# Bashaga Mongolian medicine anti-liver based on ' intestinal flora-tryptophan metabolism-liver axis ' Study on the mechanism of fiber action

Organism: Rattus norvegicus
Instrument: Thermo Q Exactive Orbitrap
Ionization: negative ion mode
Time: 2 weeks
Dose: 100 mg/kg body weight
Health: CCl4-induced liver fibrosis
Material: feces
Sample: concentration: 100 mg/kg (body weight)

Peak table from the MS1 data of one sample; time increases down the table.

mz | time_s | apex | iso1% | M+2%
122.8928 | 448 | 1.6e6 | - | -
168.8859 | 448 | 1.3e6 | - | -
337.2052 | 448 | 6.9e5 | 16 | -
455.3164 | 452 | 3.1e7 | 32 | -
473.3269 | 452 | 2.2e6 | 29 | -
523.3070 | 452 | 2.0e6 | 27 | 6
216.8761 | 452 | 9.4e5 | 5 | -
635.2264 | 452 | 9.0e5 | 28 | 34
601.2464 | 452 | 8.1e5 | 30 | -
616.1574 | 452 | 6.0e5 | 39 | 91
847.6080 | 452 | 5.9e5 | 53 | -
241.8985 | 455 | 4.1e6 | - | -
214.8792 | 455 | 3.0e6 | - | -
195.9051 | 455 | 2.4e6 | 2 | 1
489.3219 | 455 | 5.6e5 | 23 | -
224.9081 | 457 | 6.2e5 | - | -
349.2381 | 461 | 2.0e6 | 22 | -
433.3318 | 461 | 1.2e6 | 27 | 4
535.2730 | 461 | 1.0e6 | 35 | -
461.3269 | 463 | 6.1e5 | 32 | -
452.2779 | 466 | 1.2e7 | 23 | 3
311.2226 | 466 | 2.6e6 | 18 | -
339.1995 | 468 | 1.3e6 | 22 | -
725.3955 | 468 | 8.2e5 | 37 | 9
271.2277 | 472 | 4.6e6 | 16 | 2
197.8071 | 472 | 1.9e6 | 2 | 46
195.8100 | 472 | 1.6e6 | 3 | -
146.9374 | 472 | 1.2e6 | 3 | -
141.8669 | 472 | 9.5e5 | - | -
540.3303 | 474 | 6.7e6 | 28 | 6
478.2935 | 474 | 8.2e5 | 26 | -
557.3203 | 474 | 6.5e5 | - | -
309.2069 | 479 | 4.1e6 | 19 | -
471.3111 | 479 | 7.4e5 | 33 | -
523.3114 | 481 | 6.1e5 | 30 | -
449.3268 | 483 | 5.3e6 | 29 | 5
295.2275 | 483 | 1.3e6 | 19 | -
566.3457 | 483 | 8.7e5 | 27 | -
481.3531 | 485 | 7.9e5 | 32 | 6
483.3112 | 488 | 2.3e6 | 32 | -
455.3164 | 490 | 1.0e7 | 31 | -
478.2935 | 490 | 1.7e6 | 28 | -
436.2829 | 492 | 2.3e6 | 21 | -
457.3325 | 496 | 2.8e6 | 33 | -
373.2050 | 498 | 6.7e6 | 22 | 4
363.2539 | 498 | 2.6e6 | 22 | -
566.3458 | 501 | 1.5e6 | 29 | -
134.8934 | 501 | 1.2e6 | - | -
141.8669 | 501 | 8.0e5 | - | -
233.1542 | 503 | 1.8e6 | 16 | -
243.8989 | 505 | 3.9e6 | - | -
245.8944 | 505 | 1.6e6 | - | -
190.9275 | 507 | 9.8e5 | - | -
453.3008 | 509 | 7.7e5 | 37 | -
313.2383 | 511 | 1.5e6 | 22 | -
297.2432 | 514 | 1.3e7 | 18 | 2
485.3269 | 514 | 1.6e6 | 30 | -
328.2491 | 514 | 1.5e6 | 18 | -
397.1681 | 514 | 9.7e5 | 19 | 6
462.2989 | 514 | 6.8e5 | 28 | -
422.1082 | 514 | 6.3e5 | 17 | 61
407.3162 | 520 | 3.3e6 | 25 | 4
537.3274 | 522 | 1.5e6 | 30 | -
509.2880 | 522 | 1.3e6 | 27 | -
363.2750 | 522 | 9.7e5 | 27 | -
568.2173 | 525 | 6.0e5 | 29 | 69
243.1961 | 531 | 5.8e5 | - | -
349.2745 | 533 | 7.1e5 | - | -
377.2694 | 535 | 7.5e6 | 25 | 3
457.3321 | 535 | 5.0e6 | 32 | -
407.3163 | 535 | 2.4e6 | 30 | -
375.2538 | 535 | 1.2e6 | 22 | -
507.3168 | 535 | 6.1e5 | 25 | -
537.3276 | 540 | 2.5e6 | 30 | 8
471.3476 | 540 | 1.3e6 | 37 | -
361.2747 | 540 | 7.8e5 | 22 | -
128.0089 | 540 | 6.3e5 | 5 | -
339.2537 | 540 | 6.1e5 | - | -
399.2531 | 540 | 5.5e5 | 27 | -
432.2785 | 542 | 1.0e6 | 24 | -
279.2327 | 542 | 8.7e5 | 19 | -
563.3431 | 546 | 2.8e6 | 33 | 7
467.2774 | 549 | 2.4e6 | 24 | 4
342.2646 | 549 | 1.0e6 | 20 | -
424.1237 | 549 | 8.6e5 | 21 | 56
477.3581 | 549 | 5.6e5 | 34 | -
441.3006 | 553 | 1.4e6 | - | -
475.2153 | 553 | 1.2e6 | 37 | -
375.2901 | 553 | 8.1e5 | 33 | -
421.2956 | 553 | 8.0e5 | 30 | -
521.2203 | 553 | 7.8e5 | 30 | 28
560.1923 | 553 | 5.8e5 | - | -
269.2120 | 557 | 1.1e7 | 17 | 1
115.9194 | 557 | 3.5e6 | 1 | -
250.1444 | 557 | 7.0e5 | - | -
337.1994 | 557 | 5.9e5 | 23 | -
480.3090 | 559 | 1.3e6 | 30 | -
299.2587 | 561 | 7.8e7 | 19 | 2
399.1837 | 561 | 6.8e6 | 25 | 6
367.2460 | 561 | 2.3e6 | 21 | -
424.1237 | 561 | 1.5e6 | 26 | 67
418.1580 | 561 | 1.5e6 | 23 | 30
563.3429 | 561 | 1.4e6 | 30 | -
382.1813 | 561 | 1.2e6 | 35 | -
460.1005 | 561 | 1.1e6 | 20 | 82
484.1613 | 561 | 8.9e5 | 31 | -
435.2334 | 561 | 5.7e5 | 21 | -
471.3473 | 564 | 5.1e6 | 32 | -
353.2118 | 566 | 1.4e6 | 26 | -
403.2848 | 566 | 9.0e5 | 29 | -
604.1942 | 568 | 7.8e5 | 35 | 91
391.2851 | 570 | 3.7e6 | 26 | -
568.2171 | 570 | 8.8e5 | 44 | 64
363.2902 | 572 | 2.9e6 | 24 | 3
521.3325 | 577 | 1.5e6 | 30 | 6
375.2901 | 579 | 8.9e5 | 25 | -
100.9322 | 579 | 7.4e5 | - | -
116.9196 | 579 | 6.0e5 | - | -
397.1683 | 581 | 1.7e6 | 22 | -
297.2431 | 581 | 1.1e6 | 19 | -
426.1713 | 581 | 5.8e5 | 35 | -
469.3318 | 583 | 4.3e6 | 33 | -
295.2275 | 583 | 1.7e6 | 17 | -
433.3318 | 585 | 1.3e6 | 29 | -
568.3613 | 585 | 1.1e6 | 31 | 8
445.3319 | 585 | 1.0e6 | 30 | -
271.2276 | 587 | 8.3e6 | 17 | -
477.3428 | 587 | 4.3e6 | 28 | 4
339.2148 | 587 | 7.0e5 | 19 | -
100.9322 | 592 | 8.7e5 | - | -
475.3425 | 592 | 6.1e5 | 29 | -
464.3140 | 592 | 6.0e5 | 23 | -
521.3325 | 594 | 1.3e6 | 31 | -
435.3475 | 596 | 2.7e6 | 30 | 4
144.9222 | 598 | 1.7e6 | - | -
389.3059 | 600 | 1.2e6 | 27 | 4
403.2851 | 603 | 8.2e5 | 29 | -
405.3006 | 605 | 6.8e6 | 28 | 4
312.2542 | 605 | 6.8e5 | 20 | -
377.3058 | 609 | 1.9e6 | 23 | -
100.9322 | 609 | 1.2e6 | - | -
455.3165 | 609 | 6.0e5 | 36 | -
547.3484 | 611 | 1.7e6 | 31 | 7
265.1477 | 613 | 7.3e5 | 14 | 5
377.1422 | 615 | 1.6e6 | 23 | -
469.3317 | 615 | 7.4e5 | 32 | -
271.2277 | 618 | 1.9e7 | 17 | 2
439.2850 | 618 | 1.5e6 | 32 | -
339.2149 | 618 | 1.5e6 | 15 | -
356.2052 | 618 | 8.1e5 | 14 | -
371.1527 | 618 | 5.7e5 | 22 | 8
285.2433 | 622 | 3.6e6 | 17 | -
473.3269 | 622 | 5.4e5 | 30 | -
216.8531 | 624 | 6.6e5 | - | -
441.3006 | 626 | 7.2e6 | 31 | 4
326.2698 | 626 | 7.5e5 | 17 | -
541.2258 | 626 | 7.2e5 | 42 | -
465.3038 | 626 | 6.6e5 | - | -
114.9327 | 626 | 6.4e5 | - | -
509.2879 | 626 | 5.5e5 | 29 | -
327.1266 | 628 | 3.0e6 | 15 | -
144.9222 | 628 | 2.8e6 | - | -
297.1526 | 628 | 7.7e5 | 18 | -
116.9197 | 631 | 1.6e6 | 7 | 20
434.2730 | 633 | 7.6e5 | 26 | -
297.2431 | 637 | 2.1e6 | 20 | -
427.1577 | 637 | 1.0e6 | 29 | -
114.9327 | 639 | 7.2e5 | - | -
391.3215 | 641 | 1.2e7 | 27 | 4
491.2467 | 641 | 1.5e6 | 34 | -
437.3269 | 641 | 9.0e5 | 34 | -
427.2978 | 641 | 6.1e5 | 32 | 37
353.1421 | 643 | 1.5e6 | 23 | -
339.2325 | 646 | 7.5e7 | 25 | 3
113.9249 | 646 | 6.7e5 | - | -
112.9843 | 646 | 6.5e5 | - | -
163.1107 | 646 | 6.1e5 | - | -
285.2433 | 648 | 7.1e5 | 21 | -
403.1578 | 650 | 1.8e6 | 25 | 2
136.8904 | 654 | 1.9e6 | - | -
341.1422 | 656 | 5.9e6 | 21 | -
144.9222 | 656 | 4.2e6 | - | -
426.1197 | 656 | 6.3e5 | 28 | -
116.9271 | 661 | 1.9e7 | 0 | 2
117.9273 | 661 | 2.1e6 | 6 | -
132.9222 | 661 | 1.2e6 | - | -
112.9843 | 661 | 7.8e5 | - | -
429.1733 | 661 | 7.0e5 | - | -
379.1578 | 663 | 1.4e7 | 26 | 3
136.8904 | 663 | 2.5e6 | - | -
464.1352 | 663 | 1.2e6 | 27 | -
114.9327 | 663 | 9.4e5 | - | -
549.3640 | 663 | 8.8e5 | 35 | -
517.2620 | 663 | 8.6e5 | 37 | -
377.1634 | 663 | 7.7e5 | 16 | -
453.3945 | 663 | 7.5e5 | 27 | -
455.2103 | 663 | 6.3e5 | - | -
431.3162 | 665 | 1.0e6 | 31 | -
475.3424 | 665 | 7.0e5 | 31 | -
113.9249 | 676 | 1.3e6 | - | -
129.9745 | 676 | 6.2e5 | - | -
136.8904 | 678 | 2.5e6 | - | -
117.9177 | 678 | 8.7e5 | - | -
201.9053 | 678 | 7.9e5 | - | -
312.8358 | 678 | 6.7e5 | - | -
149.9933 | 686 | 5.5e5 | - | -
417.3370 | 686 | 5.5e5 | 30 | -
368.3165 | 690 | 7.7e5 | - | -
200.8580 | 693 | 1.9e6 | - | -
445.3319 | 697 | 1.4e6 | 30 | -
299.2588 | 697 | 6.6e5 | 18 | -
234.8192 | 697 | 6.1e5 | - | -
134.8934 | 701 | 1.6e7 | - | -
136.8904 | 701 | 5.2e6 | - | -
135.8935 | 701 | 1.9e6 | 5 | 35
511.3093 | 701 | 1.4e6 | 39 | 11
132.8989 | 701 | 8.3e5 | - | -
627.2076 | 701 | 6.5e5 | 49 | -
249.9965 | 701 | 6.3e5 | 11 | -
115.9193 | 703 | 4.0e7 | - | -
355.1578 | 703 | 7.9e6 | 21 | -
144.9222 | 703 | 7.6e6 | - | -
100.9322 | 703 | 5.8e6 | - | -
116.9196 | 703 | 4.8e6 | 7 | -
161.9124 | 703 | 3.6e6 | - | -
440.1352 | 703 | 2.0e6 | - | -
113.9249 | 703 | 1.9e6 | - | -
132.9222 | 703 | 1.7e6 | - | -
117.9177 | 703 | 1.1e6 | - | -
145.9224 | 703 | 9.4e5 | 12 | -
101.9323 | 703 | 7.6e5 | - | -
419.3526 | 710 | 3.9e6 | 28 | -
381.1734 | 714 | 5.7e6 | 24 | 3
466.1509 | 714 | 1.1e6 | 23 | -
165.0182 | 720 | 2.3e6 | 10 | -
121.0281 | 720 | 7.2e5 | 9 | -
135.9697 | 723 | 3.3e6 | - | -
105.9590 | 723 | 7.4e5 | - | -
459.3476 | 729 | 6.9e5 | 37 | -
511.3092 | 733 | 7.1e5 | 36 | -
135.9697 | 738 | 2.7e6 | - | -
132.9221 | 744 | 5.9e5 | - | -
161.9124 | 751 | 2.0e6 | - | -
105.9590 | 753 | 2.1e6 | 2 | 6
135.9697 | 761 | 6.0e6 | 2 | 5
297.2431 | 761 | 1.8e6 | 23 | -
149.9933 | 763 | 5.9e6 | - | -
126.9037 | 763 | 6.2e5 | - | -
117.9177 | 772 | 8.9e5 | - | -
